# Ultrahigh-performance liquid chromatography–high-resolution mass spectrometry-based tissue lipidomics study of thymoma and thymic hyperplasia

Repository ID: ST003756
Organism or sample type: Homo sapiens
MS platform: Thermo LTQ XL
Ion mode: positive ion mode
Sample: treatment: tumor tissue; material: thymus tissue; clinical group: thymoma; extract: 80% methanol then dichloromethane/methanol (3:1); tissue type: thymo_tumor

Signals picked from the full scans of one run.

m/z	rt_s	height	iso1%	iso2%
382.342	97	3.1e4	10	-
143.154	97	1.2e4	-	-
196.780	97	5.5e3	-	-
681.492	98	2.6e4	71	-
427.399	98	7.5e3	27	-
436.341	99	3.7e4	-	-
186.043	99	2.9e4	-	-
477.378	99	1.7e4	20	-
508.433	99	6.7e3	34	-
158.117	99	5.0e3	-	-
659.479	100	3.3e4	64	-
112.075	100	6.1e3	-	-
240.180	100	5.8e3	-	-
167.012	102	3.4e4	4	-
324.216	102	2.0e4	15	-
103.122	102	1.1e4	-	-
125.985	102	1.1e4	-	-
530.345	102	6.5e3	24	-
637.466	103	3.0e4	65	-
568.475	103	5.1e3	-	-
113.107	104	7.7e4	-	-
500.465	104	1.1e4	33	-
565.565	105	3.3e4	35	11
615.453	105	2.1e4	62	-
311.305	105	1.1e4	16	-
355.331	106	2.5e4	14	-
329.352	106	8.9e3	-	-
284.288	106	7.9e3	-	-
447.324	106	7.6e3	-	-
344.260	106	5.6e3	-	-
492.351	107	2.9e4	22	-
460.319	107	1.3e4	19	-
196.785	107	6.6e3	-	-
301.321	108	5.8e4	11	-
121.122	108	5.4e4	-	-
536.369	108	1.1e4	27	-
306.276	108	8.7e3	-	-
122.096	108	6.2e3	-	-
919.799	108	5.8e3	63	-
695.620	108	5.7e3	37	-
332.291	109	4.1e4	13	-
591.580	109	2.2e4	21	-
641.592	109	9.9e3	45	-
653.573	109	8.2e3	37	-
945.813	109	7.7e3	44	-
355.367	111	7.5e4	11	-
592.574	111	1.4e4	-	-
365.312	111	8.3e3	-	-
679.589	111	6.9e3	33	-
571.426	112	1.2e4	87	-
276.268	112	6.0e3	-	-
1124.819	112	5.0e3	59	-
309.289	113	1.5e4	19	-
486.334	113	1.2e4	36	-
115.122	116	5.9e4	-	-
549.413	116	1.3e4	64	-
196.779	116	5.6e3	-	-
336.325	118	1.3e4	14	-
527.401	118	9.4e3	46	-
1036.768	118	5.5e3	59	-
118.086	119	8.0e4	-	-
419.336	119	7.7e3	38	-
645.627	119	5.7e3	43	-
490.423	119	5.5e3	-	-
464.393	120	5.3e3	-	-
429.277	122	2.6e4	20	-
376.340	122	1.1e4	-	-
741.579	122	9.6e3	39	-
489.334	123	1.5e4	23	-
742.632	123	1.0e4	54	-
505.387	123	6.6e3	51	-
563.256	123	6.1e3	29	-
992.741	123	5.8e3	57	-
443.265	123	5.8e3	-	-
769.667	123	5.4e3	-	-
770.664	124	2.4e4	41	10
115.122	127	7.3e4	-	-
111.091	127	6.6e4	-	-
460.267	127	1.5e4	23	-
948.715	127	6.4e3	54	-
113.107	130	8.3e4	-	-
355.331	130	1.1e4	-	-
892.668	131	5.7e3	-	-
904.689	132	7.8e3	58	-
860.663	135	7.8e3	54	-
109.075	135	6.6e3	-	-
184.073	137	3.7e4	-	-
848.642	137	6.0e3	64	-
111.091	138	6.1e4	-	-
103.122	138	1.3e4	-	-
934.639	139	7.7e4	51	11
106.965	139	6.0e3	-	-
194.117	139	5.9e3	-	-
174.160	140	7.6e4	-	-
290.283	140	7.5e3	21	-
816.637	140	6.1e3	64	-
117.138	141	3.4e4	-	-
104.070	142	2.6e4	-	-
804.615	142	7.9e3	52	16
156.149	142	5.5e3	-	-
534.368	143	2.2e4	21	-
504.357	143	1.2e4	20	-
174.160	145	7.7e4	-	-
772.611	145	6.4e3	46	-
115.122	146	7.2e4	-	-
130.158	146	2.4e4	-	-
143.154	146	1.8e4	-	-
171.149	147	4.0e4	-	-
138.054	147	8.5e3	-	-
510.449	149	6.8e3	31	-
484.434	151	9.2e3	22	-
760.590	152	1.2e4	36	-
728.584	152	7.6e3	37	-
111.091	154	5.7e4	-	-
410.372	154	5.8e3	-	-
670.464	155	7.8e3	30	-
324.216	156	2.6e4	-	-
716.564	158	1.1e4	40	-
184.169	158	9.8e3	-	-
684.559	158	7.3e3	46	15
159.149	158	5.3e3	-	-
116.106	159	2.1e4	-	-
150.112	159	6.9e3	-	-
355.330	160	6.1e3	-	-
144.101	161	1.4e4	-	-
528.495	161	8.7e3	24	-
196.154	162	7.0e3	-	-
640.533	163	7.7e3	34	-
123.091	163	5.6e3	-	-
544.454	163	5.0e3	35	-
240.268	165	5.0e4	10	-
241.252	165	2.3e4	10	-
516.423	166	2.8e4	23	-
283.299	166	2.4e4	11	-
672.538	166	9.2e3	42	-
266.284	168	8.6e3	17	-
139.049	168	5.0e3	-	-
145.169	169	5.8e4	-	-
139.122	169	3.0e4	-	-
110.059	169	1.4e4	-	-
774.561	169	5.8e3	46	-
309.314	169	5.6e3	17	-
174.160	170	7.8e4	-	-
596.507	170	7.6e3	26	-
115.122	172	7.2e4	-	-
111.091	172	6.2e4	-	-
628.511	172	8.8e3	-	-
383.362	174	8.0e3	21	-
475.355	176	8.3e3	22	-
196.781	176	5.4e3	-	-
312.325	177	6.4e4	15	-
355.367	177	5.5e4	12	-
623.642	177	1.1e4	48	-
514.365	177	8.4e3	24	-
463.366	177	5.4e3	-	-
329.351	177	5.2e3	-	-
118.085	179	7.9e4	-	-
383.398	179	7.0e4	14	-
304.299	179	1.2e4	19	-
552.480	179	5.9e3	30	-
121.122	180	5.2e4	-	-
584.485	180	5.6e3	42	-
174.160	182	7.3e4	-	-
115.122	182	7.2e4	-	-
145.169	182	6.4e4	-	-
311.305	182	1.8e4	17	-
416.419	182	7.8e3	25	-
550.344	182	5.5e3	29	-
132.101	185	7.6e4	-	-
111.091	187	6.4e4	-	-
185.164	187	6.1e3	-	-
174.160	188	8.1e4	-	-
184.180	188	1.7e4	-	-
168.122	188	1.1e4	-	-
171.149	193	4.1e4	-	-
642.434	194	4.3e4	31	7
117.138	197	3.4e4	-	-
294.981	197	5.4e3	-	-
132.101	200	8.2e4	-	-
195.122	201	1.5e4	-	-
115.122	202	7.0e4	-	-
698.496	202	1.1e4	43	-
111.091	204	6.4e4	-	-
488.393	205	6.5e4	15	2
141.138	205	1.2e4	-	-
196.154	207	6.0e3	-	-
141.113	213	1.5e4	-	-
798.561	215	1.6e4	37	-
383.361	215	9.0e3	19	-
536.501	216	1.8e4	25	4
116.143	217	3.2e4	-	-
157.133	217	1.1e4	-	-
132.101	218	8.3e4	-	-
125.107	218	2.5e4	-	-
171.149	220	4.1e4	-	-
114.091	220	1.3e4	-	-
212.149	220	6.9e3	-	-
100.111	221	2.3e4	-	-
111.091	222	6.2e4	-	-
151.096	222	9.0e3	-	-
132.101	223	7.7e4	-	-
240.268	223	1.2e4	10	-
824.576	223	9.7e3	47	-
673.525	223	6.8e3	41	-
240.180	224	8.0e3	-	-
556.527	227	1.7e4	25	-
256.175	228	5.1e3	-	-
115.122	229	7.2e4	-	-
132.101	230	8.0e4	-	-
113.070	230	6.1e3	-	-
268.299	232	3.2e4	13	-
196.783	232	4.9e3	-	-
126.054	234	9.1e3	-	-
269.283	234	8.0e3	-	-
311.330	235	1.2e4	-	-
374.361	235	5.2e3	-	-
582.367	237	8.0e3	39	-
330.336	238	2.7e4	-	-
670.466	242	7.6e4	32	6
182.165	243	7.5e3	-	-
726.527	243	6.5e3	57	-
132.101	244	8.1e4	-	-
530.345	244	1.7e4	-	-
798.561	245	1.1e4	40	11
492.459	248	5.4e3	-	-
115.122	249	6.6e4	-	-
111.091	249	6.1e4	-	-
174.160	250	8.2e4	-	-
824.576	251	8.5e3	-	-
812.539	251	8.0e3	49	-
448.389	252	5.6e4	15	3
429.371	252	3.9e4	16	-
492.439	252	2.5e4	20	-
383.362	252	5.0e3	-	-
115.122	253	6.4e4	-	-
324.216	253	3.2e4	-	-
358.367	255	2.8e4	-	-
531.348	255	5.5e3	-	-
464.371	255	5.3e3	-	-
431.350	257	1.8e4	17	-
476.408	258	4.6e4	16	2
214.089	258	9.2e3	-	-
121.122	263	7.1e4	-	-
788.540	264	1.5e4	48	14
132.101	265	8.3e4	-	-
512.480	265	1.3e4	-	-
388.392	265	5.2e3	-	-
196.780	266	6.2e3	-	-
513.518	267	8.8e3	-	-
528.532	267	6.3e3	39	-
128.127	267	5.2e3	-	-
512.531	269	1.5e4	20	-
512.470	269	1.4e4	33	-
513.534	269	5.3e3	-	-
145.169	271	6.8e4	-	-
826.592	271	1.4e4	46	-
196.782	271	7.0e3	-	-
719.566	272	1.2e4	45	-
448.434	273	5.7e3	29	-
116.143	275	3.7e4	-	-
115.122	276	6.4e4	-	-
462.145	276	5.6e4	19	11
804.550	278	1.8e4	46	16
121.122	279	7.6e4	-	-
145.169	280	6.9e4	-	-
279.159	283	5.6e4	-	-
670.466	283	5.2e4	30	9
838.555	283	9.2e3	61	-
814.555	284	9.2e3	49	-
900.556	284	7.0e3	44	-
717.551	285	7.4e3	33	-
139.122	287	2.9e4	-	-
726.526	287	6.4e3	53	-
132.101	288	8.0e4	-	-
521.379	289	5.3e3	44	-
115.122	291	6.1e4	-	-
780.551	291	3.7e4	41	-
572.486	291	2.0e4	36	-
854.566	292	2.5e4	48	12
196.785	292	5.2e3	-	-
132.101	296	8.2e4	-	-
113.107	296	7.9e4	-	-
548.517	296	5.9e4	28	4
826.592	299	1.6e4	51	-
428.363	300	8.4e3	19	-
745.503	300	7.1e3	48	-
562.565	300	6.7e3	34	-
196.783	300	5.4e3	-	-
111.091	301	5.4e4	-	-
686.553	302	9.2e3	49	-
574.532	303	1.9e4	37	6
678.504	303	1.3e4	34	-
121.122	304	7.7e4	-	-
115.122	304	5.7e4	-	-
117.138	304	3.2e4	-	-
196.785	304	5.0e3	-	-
840.571	305	7.3e3	65	-
113.107	306	7.4e4	-	-
584.558	308	1.5e4	35	8
145.169	309	6.7e4	-	-
771.519	309	8.6e3	42	-
798.560	309	6.9e3	39	-
814.555	310	1.0e4	45	-
526.517	310	8.5e3	33	-
701.589	311	6.4e3	47	-
268.299	313	2.1e4	16	-
196.782	313	5.0e3	-	-
111.091	314	5.6e4	-	-
788.541	314	2.1e4	32	-
902.609	314	5.7e3	66	-
470.418	314	5.5e3	-	-
594.483	315	6.8e3	29	-
280.162	318	6.6e3	-	-
196.785	319	5.1e3	-	-
429.370	320	5.1e3	-	-
698.497	322	6.4e4	31	6
804.550	322	1.1e4	56	-
900.556	322	6.4e3	67	-
860.563	323	2.4e4	37	-
130.158	323	2.3e4	-	-
369.350	323	1.9e4	-	-
886.577	323	1.1e4	49	-
737.577	323	5.0e3	38	-
1170.744	324	4.4e4	56	19
774.562	324	2.6e4	39	9
445.366	324	1.5e4	27	-
128.193	324	1.4e4	-	-
196.780	324	6.2e3	-	-
946.633	324	5.0e3	63	-
734.566	326	5.3e3	63	-
1177.674	326	5.2e3	70	-
115.122	327	6.3e4	-	-
795.563	327	5.4e4	42	10
826.592	327	2.5e4	46	12
890.587	327	5.5e3	53	-
856.582	328	4.3e4	47	15
130.086	328	1.7e4	-	-
727.571	328	8.6e3	47	-
514.290	328	7.7e3	34	-
821.576	328	6.8e3	51	-
536.502	328	6.6e3	52	-
866.586	328	5.2e3	36	-
788.520	329	5.0e4	41	10
704.520	329	4.2e4	33	9
672.538	329	1.4e4	43	-
150.112	329	7.3e3	-	-
272.937	329	6.4e3	-	-
406.915	329	5.2e3	-	-
384.346	330	5.0e4	-	-
338.341	330	1.3e4	-	-
378.999	330	1.2e4	-	-
792.549	330	1.0e4	40	21
417.366	330	5.7e3	-	-
267.982	331	3.8e4	-	-
398.986	331	5.2e3	-	-
122.080	332	2.5e4	-	-
392.286	332	1.2e4	-	-
356.939	332	1.1e4	-	-
428.387	332	8.8e3	-	-
259.965	332	5.7e3	-	-
181.101	332	5.4e3	-	-
265.008	333	3.3e4	-	-
487.038	333	2.0e4	9	-
307.054	333	8.7e3	-	-
194.060	333	8.5e3	-	-
136.061	333	8.0e3	-	-
808.508	333	7.8e3	-	-
807.525	333	7.8e3	-	-
287.073	333	6.4e3	-	-
502.314	333	5.5e3	-	-
189.101	333	5.4e3	-	-
384.934	334	2.9e4	7	-
283.018	334	2.4e4	-	-
251.143	334	2.0e4	-	-
223.148	334	1.8e4	-	-
134.986	334	1.5e4	-	-
806.639	334	1.4e4	49	-
305.078	334	9.3e3	-	-
386.376	334	8.4e3	31	-
806.663	334	6.4e3	58	-
231.970	334	5.0e3	-	-
105.042	335	1.6e4	-	-
922.534	335	1.4e4	46	-
505.758	335	1.2e4	52	-
196.781	335	1.0e4	-	-
293.002	335	5.6e3	-	-
198.674	335	5.4e3	-	-
584.559	336	6.4e4	28	7
488.392	336	7.3e3	-	-
518.913	336	5.7e3	-	-
325.064	336	5.6e3	-	-
875.541	336	5.2e3	82	-
218.060	336	4.9e3	-	-
385.349	337	9.2e3	-	-
150.112	337	8.3e3	-	-
201.645	337	7.7e3	-	-
698.553	337	6.7e3	62	-
828.548	337	5.8e3	56	-
224.956	337	5.4e3	-	-
990.521	337	5.2e3	65	-
